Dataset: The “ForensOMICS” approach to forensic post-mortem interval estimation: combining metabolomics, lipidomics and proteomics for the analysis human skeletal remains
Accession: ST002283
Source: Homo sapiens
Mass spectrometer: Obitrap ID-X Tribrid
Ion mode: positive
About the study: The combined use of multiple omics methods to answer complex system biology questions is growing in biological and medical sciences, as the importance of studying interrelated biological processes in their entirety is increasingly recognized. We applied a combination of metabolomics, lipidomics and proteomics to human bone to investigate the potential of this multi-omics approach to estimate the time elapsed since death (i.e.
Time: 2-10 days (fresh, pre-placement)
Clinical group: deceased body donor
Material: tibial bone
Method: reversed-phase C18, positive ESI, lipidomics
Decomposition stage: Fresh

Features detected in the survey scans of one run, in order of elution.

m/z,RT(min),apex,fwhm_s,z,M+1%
658.4763,12.56,3.9e5,7,-,-
539.3849,12.56,3.6e5,3,-,-
541.4153,12.56,2.7e5,10,-,-
524.3757,12.59,3.6e5,13,-,-
856.7757,12.60,1.2e6,6,1,69
804.7443,12.60,6.4e5,5,-,-
831.7638,12.60,5.8e5,4,-,-
882.7913,12.60,5.6e5,8,1,71
528.4087,12.60,4.1e5,5,-,-
583.0766,12.60,2.9e5,15,-,-
771.0521,12.62,4.4e5,9,-,-
716.5528,12.62,4.4e5,7,-,-
488.3598,12.62,3.8e5,9,-,-
910.1255,12.62,3.3e5,3,-,-
484.4121,12.62,3.1e5,4,-,-
408.3334,12.62,2.7e5,19,-,-
553.7262,12.64,3.1e5,18,3,100
839.7819,12.65,1.5e6,5,1,20
893.8271,12.65,8.2e5,6,1,19
527.9054,12.65,7.6e5,18,-,-
931.7732,12.65,7.5e5,9,1,74
883.7153,12.65,4.4e5,7,1,73
534.3883,12.65,3.8e5,10,-,-
668.9846,12.65,3.2e5,13,-,-
684.5628,12.65,3.1e5,18,-,-
578.4145,12.65,3.0e5,11,-,-
594.4461,12.66,5.8e5,20,-,-
680.4803,12.66,5.4e5,23,-,-
571.4615,12.68,1.4e6,13,-,-
615.4877,12.68,1.3e6,13,-,-
535.4011,12.68,1.2e6,11,1,19
981.8677,12.68,1.1e6,10,1,37
824.7642,12.68,9.9e5,2,-,-
601.4720,12.68,9.9e5,4,-,-
505.3910,12.68,9.4e5,17,-,-
901.6254,12.68,9.2e5,2,2,81
645.4985,12.68,9.0e5,4,1,26
1168.8508,12.68,8.8e5,5,-,-
1080.7988,12.68,8.5e5,5,-,-
886.7853,12.68,8.0e5,4,1,50
672.5265,12.68,7.9e5,5,-,-
821.5708,12.68,7.6e5,12,-,-
807.7634,12.68,7.2e5,8,-,-
1008.7402,12.68,6.9e5,4,1,46
816.6414,12.68,6.8e5,13,1,52
1037.7754,12.68,6.8e5,5,1,30
513.3880,12.68,6.8e5,15,-,-
778.5479,12.68,6.5e5,7,-,-
860.7703,12.68,6.5e5,5,1,76
808.7734,12.68,6.5e5,7,1,43
899.7894,12.68,6.4e5,6,-,-
577.7450,12.68,6.3e5,6,-,-
949.7234,12.68,6.1e5,3,-,-
865.5968,12.68,6.1e5,8,2,115
716.5163,12.68,6.0e5,11,-,-
541.4511,12.68,6.0e5,3,-,-
869.7482,12.68,5.9e5,6,1,36
548.7283,12.68,5.8e5,4,3,57
1052.7672,12.68,5.5e5,6,-,-
466.4112,12.68,5.1e5,10,-,-
749.0389,12.68,5.0e5,6,-,-
497.4255,12.68,4.9e5,6,-,-
660.5172,12.68,4.6e5,3,-,-
483.3771,12.68,4.6e5,19,-,-
861.6703,12.68,4.6e5,6,-,-
993.7502,12.68,4.6e5,13,-,-
602.4437,12.68,4.4e5,27,-,-
532.3859,12.68,4.3e5,7,-,-
978.8485,12.68,4.2e5,8,1,73
585.4773,12.68,3.7e5,12,-,-
642.4795,12.68,3.5e5,6,-,-
596.5104,12.68,3.4e5,6,-,-
760.5790,12.68,3.4e5,7,-,-
436.3643,12.68,3.4e5,9,-,-
700.5580,12.68,3.4e5,6,-,-
864.6266,12.68,3.4e5,7,-,-
1126.8311,12.68,3.2e5,6,-,-
801.0611,12.68,3.1e5,4,-,-
466.3750,12.68,3.1e5,19,-,-
896.7675,12.68,3.0e5,9,-,-
815.0788,12.68,3.0e5,18,-,-
593.0891,12.68,3.0e5,11,-,-
598.4529,12.68,2.9e5,8,-,-
922.6679,12.68,2.8e5,9,-,-
585.4418,12.68,2.7e5,15,-,-
804.5680,12.68,2.7e5,7,1,57
909.6229,12.68,2.7e5,15,-,-
832.7760,12.69,1.3e6,8,-,-
780.7447,12.69,1.2e6,5,1,67
638.9732,12.69,4.1e5,4,-,-
364.3431,12.69,3.9e5,14,-,-
791.5939,12.69,3.6e5,22,-,-
754.7292,12.69,3.4e5,4,1,74
690.9978,12.69,3.3e5,10,-,-
636.7811,12.69,3.0e5,16,3,62
651.4565,12.69,2.9e5,14,-,-
563.0696,12.70,6.4e5,9,-,-
452.3229,12.70,4.1e5,23,-,-
453.3993,12.70,3.1e5,9,-,-
535.9028,12.70,5.9e5,22,-,-
513.8897,12.70,4.2e5,10,-,-
491.3753,12.70,4.1e5,13,2,61
666.1322,12.70,3.9e5,2,-,-
580.4303,12.70,3.2e5,18,-,-
622.4408,12.70,2.9e5,10,-,-
909.7306,12.71,4.5e5,9,1,72
919.7726,12.71,4.1e5,10,1,73
957.7887,12.71,3.7e5,10,-,-
835.7946,12.71,3.6e5,8,-,-
980.8641,12.74,1.7e6,10,-,-
806.7601,12.74,1.2e6,8,-,-
834.7892,12.74,7.4e5,6,-,-
833.7791,12.74,6.8e5,8,-,-
860.8052,12.74,6.1e5,7,1,67
578.0795,12.74,6.0e5,8,-,-
884.8065,12.74,6.0e5,6,1,77
886.8216,12.74,5.2e5,5,1,57
533.7189,12.74,5.0e5,13,3,87
505.8925,12.74,4.7e5,14,-,-
647.4601,12.74,4.3e5,23,-,-
464.3745,12.74,4.1e5,12,-,-
519.0436,12.74,3.3e5,12,-,-
651.1228,12.74,2.9e5,11,-,-
858.7912,12.75,9.3e5,9,1,57
708.5127,12.75,6.0e5,11,1,47
539.0504,12.75,4.1e5,8,-,-
563.4039,12.76,4.0e5,16,-,-
648.4632,12.76,2.9e5,16,-,-
583.4111,12.76,2.8e5,16,-,-
378.3592,12.77,3.8e5,14,-,-
607.0957,12.77,3.3e5,11,-,-
548.5047,12.77,3.3e5,12,-,-
510.4372,12.77,3.2e5,15,-,-
422.3852,12.78,5.6e5,11,1,27
908.8086,12.78,5.2e5,3,1,67
940.8326,12.78,3.4e5,6,-,-
621.7715,12.78,3.4e5,15,-,-
550.4197,12.78,3.0e5,19,-,-
875.7483,12.78,2.9e5,6,1,47
931.7723,12.79,7.7e5,5,1,66
592.7548,12.79,4.3e5,10,-,-
910.8199,12.79,3.3e5,4,1,60
968.8639,12.79,2.7e5,6,-,-
924.7491,12.83,4.0e5,5,-,-
483.8794,12.83,3.2e5,17,-,-
897.7318,12.84,7.5e5,4,1,75
636.4468,12.84,3.7e5,3,-,-
395.3569,12.85,3.2e5,2,-,-
578.5236,12.87,7.9e5,5,-,-
856.7451,12.88,1.3e6,9,-,-
902.9011,12.89,1.5e6,4,-,-
910.5535,12.89,5.0e5,7,-,-
858.0999,12.90,1.3e6,2,-,-
879.6127,12.90,1.1e6,5,-,-
1168.8515,12.90,8.6e5,11,1,51
878.6445,12.90,6.8e5,11,-,-
934.8657,12.90,4.6e5,6,-,-
554.4272,12.90,2.8e5,7,-,-
877.8855,12.91,1.4e6,7,-,-
881.8189,12.91,8.5e5,7,-,-
1125.8248,12.91,5.7e5,7,-,-
959.8819,12.91,5.3e5,11,-,-
904.7165,12.91,4.2e5,8,-,-
800.0596,12.92,1.2e6,4,-,-
854.7991,12.92,1.2e6,7,-,-
903.9047,12.92,7.8e5,7,-,-
858.6037,12.92,7.4e5,11,-,-
877.6740,12.92,5.8e5,5,-,-
1140.8185,12.92,4.4e5,6,-,-
949.7235,12.92,4.3e5,6,-,-
788.6117,12.92,4.2e5,7,-,-
948.8762,12.92,4.2e5,6,-,-
684.5616,12.92,4.0e5,6,-,-
702.5023,12.92,3.8e5,7,-,-
616.9602,12.92,3.4e5,9,-,-
548.7286,12.94,4.9e5,31,-,-
616.4896,12.94,2.7e5,9,-,-
873.7742,12.95,5.4e5,4,-,-
898.7334,12.95,4.5e5,5,-,-
576.4109,12.95,3.8e5,6,-,-
1184.8483,12.95,3.4e5,5,-,-
690.9956,12.95,2.9e5,5,-,-
895.2246,12.96,5.1e5,4,-,-
958.8751,12.96,9.8e5,12,-,-
924.1390,12.96,6.6e5,10,-,-
947.8741,12.96,6.1e5,6,-,-
1081.8007,12.96,5.4e5,11,-,-
629.5042,12.96,3.4e5,5,-,-
888.1125,12.96,3.3e5,4,-,-
922.6651,12.96,3.0e5,4,-,-
865.5964,12.98,5.5e5,7,-,-
910.8223,12.99,1.2e6,5,1,49
923.7450,12.99,9.4e5,5,1,52
901.8038,12.99,6.9e5,6,-,-
749.0388,12.99,5.0e5,3,-,-
887.6081,12.99,4.2e5,8,-,-
800.5624,12.99,4.2e5,12,-,-
943.8440,12.99,3.7e5,3,-,-
880.6144,12.99,3.6e5,4,-,-
946.1517,12.99,3.2e5,4,-,-
933.7903,13.00,4.3e5,11,1,64
666.1326,13.00,2.9e5,3,-,-
668.9844,13.01,3.9e5,2,-,-
735.0237,13.01,2.9e5,5,-,-
848.7704,13.03,8.6e5,4,-,-
806.7604,13.03,4.8e5,5,1,65
884.8068,13.04,1.3e6,9,1,68
912.8353,13.04,5.5e5,9,1,58
867.8144,13.04,5.4e5,12,-,-
838.7860,13.05,1.0e6,7,1,68
846.7543,13.05,3.0e5,3,1,57
863.7461,13.06,4.3e5,5,-,-
837.7313,13.06,3.3e5,4,1,49
945.8675,13.10,1.3e6,13,-,-
862.7854,13.10,8.4e5,5,1,72
982.8792,13.10,6.6e5,6,1,72
888.8011,13.10,6.2e5,4,1,65
921.7882,13.12,5.8e5,7,-,-
869.7571,13.13,9.7e5,11,1,73
911.7464,13.13,3.5e5,8,1,80
651.4568,13.17,3.6e5,5,-,-
636.7814,13.17,3.1e5,5,-,-
922.7917,13.17,3.0e5,8,1,43
782.7605,13.17,8.2e5,5,1,70
914.8533,13.17,7.0e5,8,1,85
813.7315,13.17,6.4e5,4,1,50
839.7461,13.17,5.9e5,8,1,49
534.0534,13.17,4.1e5,10,-,-
666.4673,13.17,3.1e5,2,-,-
946.6555,13.17,2.7e5,3,-,-
865.7620,13.20,4.0e5,7,1,73
910.8226,13.23,3.1e5,6,-,-
519.7122,13.24,2.7e5,8,-,-
900.8020,13.32,1.4e6,2,1,68
848.7695,13.32,9.0e5,2,-,-
873.7743,13.32,3.9e5,8,-,-
822.7542,13.32,3.4e5,3,-,-
935.8041,13.33,1.1e6,6,1,63
951.7728,13.33,2.7e5,7,1,53
925.7627,13.34,8.5e5,9,-,-
956.8636,13.37,1.4e6,6,1,59
899.7468,13.37,4.8e5,8,1,77
961.8950,13.37,4.2e5,8,-,-
887.6107,13.37,3.2e5,8,-,-
984.8938,13.37,3.0e5,9,-,-
926.7656,13.38,6.6e5,8,1,49
912.8382,13.38,6.5e5,6,1,57
605.5517,13.38,5.4e5,6,1,26
713.0116,13.38,3.3e5,3,-,-
924.6438,13.38,2.8e5,4,-,-
872.7714,13.40,6.4e5,6,-,-
898.7867,13.40,5.2e5,5,-,-
875.7893,13.46,8.2e5,2,-,-
938.8538,13.49,3.6e5,7,1,88
834.7914,13.50,9.4e5,6,1,66
886.8226,13.52,1.5e6,7,1,58
914.8529,13.52,5.6e5,9,1,72
865.7621,13.52,3.1e5,7,1,51
866.8172,13.53,3.1e5,8,1,62
946.8796,13.59,9.8e5,6,-,-
917.8728,13.59,6.1e5,9,-,-
822.7542,13.59,4.0e5,4,-,-
820.7392,13.59,3.4e5,7,-,-
944.8646,13.59,2.9e5,7,-,-
872.7699,13.61,1.5e6,3,1,55
898.7870,13.61,1.0e6,3,1,63
849.7737,13.61,9.4e5,5,-,-
846.7545,13.61,6.4e5,4,1,71
906.7711,13.61,2.7e5,5,-,-
848.7702,13.64,1.4e6,2,-,-
928.8323,13.64,1.2e6,4,1,70
867.7778,13.64,6.6e5,7,1,57
881.7572,13.64,6.2e5,4,-,-
907.7736,13.64,4.8e5,5,-,-
926.8165,13.64,3.0e5,4,-,-
841.7625,13.65,5.2e5,5,1,52
916.8692,13.67,8.6e5,9,-,-
810.7918,13.67,8.1e5,5,1,51
553.7258,13.71,3.9e5,20,-,-
958.8804,13.78,1.0e6,9,1,66
986.9100,13.78,4.4e5,9,1,65
962.9032,13.81,3.7e5,7,-,-
937.8201,13.82,3.8e5,7,1,69
984.8954,13.82,3.4e5,7,1,80
960.8949,13.84,1.6e6,7,1,65
911.8043,13.84,7.8e5,6,1,65
880.8329,13.87,7.2e5,5,1,60
872.7705,13.93,4.6e5,2,1,65
888.8382,13.99,4.8e5,6,1,73
533.7188,14.00,5.5e5,7,-,-
862.8225,14.00,3.5e5,5,1,81
850.7853,14.01,8.4e5,3,-,-
931.8519,14.01,5.1e5,3,-,-
872.7699,14.04,7.4e5,2,1,59
898.7859,14.04,5.6e5,2,1,72
846.7548,14.04,4.4e5,2,-,-
881.7566,14.07,1.4e6,2,1,63
862.7861,14.07,9.4e5,3,-,-
907.7723,14.07,9.3e5,3,1,72
822.7550,14.07,7.8e5,3,1,42
926.8174,14.07,6.6e5,3,-,-
927.8181,14.07,6.3e5,3,-,-
889.8045,14.07,5.7e5,3,-,-
879.7411,14.07,5.6e5,3,1,51
824.7696,14.07,3.5e5,2,-,-
666.1323,14.07,3.2e5,3,-,-
905.7568,14.07,3.1e5,4,1,73
964.7151,14.08,4.6e5,11,-,-
443.3371,14.08,2.9e5,6,-,-
890.8543,14.09,1.1e6,7,1,68
872.7709,14.13,8.0e5,2,1,72
898.7864,14.13,5.4e5,2,1,76
846.7547,14.13,5.1e5,2,-,-
918.8847,14.13,3.8e5,7,1,71
820.7397,14.13,3.5e5,3,-,-
892.8670,14.14,6.6e5,6,1,55
864.8385,14.15,1.4e6,6,1,59
593.0894,14.16,5.0e5,7,-,-
838.8226,14.16,4.0e5,4,1,42
524.7096,14.16,3.4e5,10,-,-
554.3936,14.16,3.0e5,4,-,-
986.9121,14.21,2.7e5,6,1,80
612.4280,14.23,3.7e5,6,-,-
960.8961,14.26,3.7e5,9,1,66
872.7704,14.28,4.2e5,7,-,-
934.8804,14.30,3.9e5,6,1,68
908.8645,14.34,3.9e5,7,1,75
874.7857,14.46,1.5e6,2,1,61
900.8015,14.46,1.0e6,2,1,69
848.7700,14.46,7.4e5,2,-,-
872.7702,14.46,7.1e5,2,1,68
898.7859,14.46,5.9e5,2,-,-
846.7543,14.46,4.4e5,2,-,-
930.8472,14.56,1.4e6,3,-,-
848.7694,14.56,6.5e5,2,1,55
928.8326,14.56,6.2e5,2,1,89
651.1223,14.56,3.0e5,29,-,-
872.7705,14.62,5.2e5,4,1,57
898.7856,14.62,4.2e5,3,1,80
846.7545,14.62,3.4e5,4,-,-
597.7519,14.76,3.2e5,6,-,-
936.8961,14.76,2.7e5,10,1,92
902.8158,14.78,1.5e6,3,1,57
876.8001,14.78,1.5e6,3,1,57
872.7698,14.78,1.1e6,2,1,58
848.7692,14.78,8.3e5,3,1,48
898.7856,14.78,7.9e5,3,1,51
846.7548,14.78,5.9e5,2,-,-
847.7577,14.78,5.2e5,3,-,-
850.7843,14.78,4.9e5,3,-,-
928.8319,14.78,4.1e5,3,-,-
822.7540,14.78,2.9e5,3,-,-
